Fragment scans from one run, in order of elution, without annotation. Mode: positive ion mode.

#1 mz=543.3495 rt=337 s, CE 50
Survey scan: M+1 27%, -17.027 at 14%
228.429 100
228.404 54
125.588 48
112.504 48
89.857 55
81.143 48

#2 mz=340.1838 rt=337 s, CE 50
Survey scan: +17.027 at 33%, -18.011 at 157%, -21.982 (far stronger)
340.187 100
265.136 44
227.101 64
155.107 36
84.044 56
70.065 66

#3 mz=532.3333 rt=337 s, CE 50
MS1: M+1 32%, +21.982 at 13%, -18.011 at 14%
228.417 100
107.358 15
103.630 15
72.081 18
70.065 24
65.513 18

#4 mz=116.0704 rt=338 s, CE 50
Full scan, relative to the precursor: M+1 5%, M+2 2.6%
116.071 21
70.065 100

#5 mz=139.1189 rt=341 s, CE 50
92.110 100
74.087 13
70.065 6
47.053 9

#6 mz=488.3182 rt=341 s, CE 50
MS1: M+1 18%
456.217 39
338.707 37
254.163 68
241.853 39
118.086 100
70.065 56

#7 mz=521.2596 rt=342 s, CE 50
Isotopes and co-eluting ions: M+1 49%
275.275 22
228.431 100
228.392 45
228.382 36
127.898 23
93.790 27
86.097 23

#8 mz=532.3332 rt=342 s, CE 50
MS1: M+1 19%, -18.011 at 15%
228.418 100
199.934 11
143.048 11
117.355 11
70.065 14
64.872 10

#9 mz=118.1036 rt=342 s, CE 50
59.073 100
58.065 53

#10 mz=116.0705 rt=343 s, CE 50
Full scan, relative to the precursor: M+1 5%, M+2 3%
116.071 20
70.065 100

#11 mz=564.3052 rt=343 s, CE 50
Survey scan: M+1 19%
407.530 18
228.417 100
215.137 24
150.239 21
119.074 20
89.639 18
70.065 73

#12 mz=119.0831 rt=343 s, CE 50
60.076 100
59.073 70
59.068 46
58.065 37

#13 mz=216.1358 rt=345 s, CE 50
116.071 2
72.081 4
71.068 58
70.065 100

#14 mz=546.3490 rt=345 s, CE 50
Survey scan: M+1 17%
514.732 47
390.266 45
366.053 50
70.065 100

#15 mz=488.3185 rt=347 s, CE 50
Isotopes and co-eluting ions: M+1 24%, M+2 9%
421.175 31
150.834 28
131.858 31
118.086 100
70.065 79

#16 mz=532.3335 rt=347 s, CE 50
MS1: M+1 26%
228.418 100
93.720 5
70.065 28
66.423 5

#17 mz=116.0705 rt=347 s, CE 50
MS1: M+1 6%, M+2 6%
116.071 20
70.065 100

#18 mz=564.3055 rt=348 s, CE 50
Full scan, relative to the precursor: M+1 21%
271.466 10
228.427 100
228.396 24
126.521 9
79.206 10
70.065 58
63.285 8

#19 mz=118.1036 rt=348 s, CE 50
59.073 100
58.065 50

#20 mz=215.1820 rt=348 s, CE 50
70.065 100

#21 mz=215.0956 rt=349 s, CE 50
70.065 100

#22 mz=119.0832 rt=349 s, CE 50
60.076 100
59.073 73
59.069 45
58.065 38

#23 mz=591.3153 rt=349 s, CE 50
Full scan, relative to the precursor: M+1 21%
177.053 32
160.025 34
110.072 43
70.065 100

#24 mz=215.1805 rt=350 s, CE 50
70.065 100

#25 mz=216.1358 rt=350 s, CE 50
71.068 59
70.065 100

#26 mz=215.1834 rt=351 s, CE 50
70.065 100

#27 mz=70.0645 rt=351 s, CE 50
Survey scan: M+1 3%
70.065 100
68.049 1
43.054 1
41.039 1

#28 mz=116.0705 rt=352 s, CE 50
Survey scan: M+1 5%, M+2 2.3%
116.071 20
70.065 100

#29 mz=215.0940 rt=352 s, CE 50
70.065 100

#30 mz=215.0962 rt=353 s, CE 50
70.065 100

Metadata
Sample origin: Escherichia coli
Acquired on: Thermo Orbitrap Exploris 240
Sample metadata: strain: clinical isolate; dose: 4x MIC; time: 2 h; material: culture supernatant
Title: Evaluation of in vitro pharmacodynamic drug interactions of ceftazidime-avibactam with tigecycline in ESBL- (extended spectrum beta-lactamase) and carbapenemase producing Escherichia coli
